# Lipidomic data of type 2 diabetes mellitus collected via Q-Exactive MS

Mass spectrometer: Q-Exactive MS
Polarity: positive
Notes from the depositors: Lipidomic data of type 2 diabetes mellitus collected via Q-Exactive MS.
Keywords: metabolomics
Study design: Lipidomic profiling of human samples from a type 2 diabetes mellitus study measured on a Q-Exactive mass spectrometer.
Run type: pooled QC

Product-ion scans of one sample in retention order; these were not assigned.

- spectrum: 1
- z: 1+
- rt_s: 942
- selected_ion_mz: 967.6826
#mass/charge;Abundance
184.0730;1000
86.0969;149
773.6491;141
124.9998;87
774.6452;41
$$$$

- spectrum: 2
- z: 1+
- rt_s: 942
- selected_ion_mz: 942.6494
#mass/charge;Abundance
184.0731;1000
748.6207;255
86.0969;168
124.9997;75
749.6238;39
$$$$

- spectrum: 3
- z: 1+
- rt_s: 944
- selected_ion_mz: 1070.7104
#mass/charge;Abundance
184.0731;1000
876.6823;309
86.0969;167
124.9998;115
877.6855;68
$$$$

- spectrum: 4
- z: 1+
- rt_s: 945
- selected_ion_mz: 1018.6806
#mass/charge;Abundance
184.0730;1000
824.6512;292
86.0969;170
124.9997;100
825.6545;62
$$$$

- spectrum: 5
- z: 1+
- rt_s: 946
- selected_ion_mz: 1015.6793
#mass/charge;Abundance
821.6491;1000
638.5836;688
86.0969;256
146.9816;244
822.6530;227
762.5760;171
639.5867;130
184.0726;71
92.0230;65
763.5762;38
71.0735;37
70.9546;34
$$$$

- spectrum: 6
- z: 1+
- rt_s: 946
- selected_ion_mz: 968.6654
#mass/charge;Abundance
184.0731;1000
774.6376;191
86.0969;148
124.9997;91
773.6486;42
775.6417;35
185.0766;35
$$$$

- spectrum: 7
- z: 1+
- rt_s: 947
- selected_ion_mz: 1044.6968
#mass/charge;Abundance
184.0730;1000
850.6665;288
86.0969;163
124.9997;113
851.6693;67
306.2783;35
$$$$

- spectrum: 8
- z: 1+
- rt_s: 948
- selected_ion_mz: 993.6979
#mass/charge;Abundance
184.0730;1000
799.6665;174
86.0969;147
124.9998;90
800.6633;47
$$$$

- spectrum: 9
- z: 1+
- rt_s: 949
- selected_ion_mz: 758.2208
#mass/charge;Abundance
299.0612;1000
73.0474;739
91.0578;413
149.0446;364
167.0551;352
359.0276;328
503.1068;275
225.0425;272
184.0732;270
239.0945;237
429.0879;209
344.9757;179
355.0691;174
281.0504;166
758.2204;153
285.0091;135
415.0359;128
221.0837;119
300.0623;105
283.0302;86
504.1065;55
341.0178;52
$$$$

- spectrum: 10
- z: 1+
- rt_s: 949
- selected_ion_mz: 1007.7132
#mass/charge;Abundance
184.0730;1000
813.6840;181
86.0969;146
124.9998;98
814.6866;32
$$$$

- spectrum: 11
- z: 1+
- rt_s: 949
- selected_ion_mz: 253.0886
#mass/charge;Abundance
59.0611;1000
108.9267;733
116.9681;682
168.9837;546
195.0359;470
132.9627;227
126.9371;114
150.9557;75
193.0023;60
211.0306;58
92.0191;57
150.9733;53
$$$$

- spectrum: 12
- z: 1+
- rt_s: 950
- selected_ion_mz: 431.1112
#mass/charge;Abundance
116.9681;1000
195.0358;980
237.0825;811
134.9784;75
152.9890;37
165.0909;34
$$$$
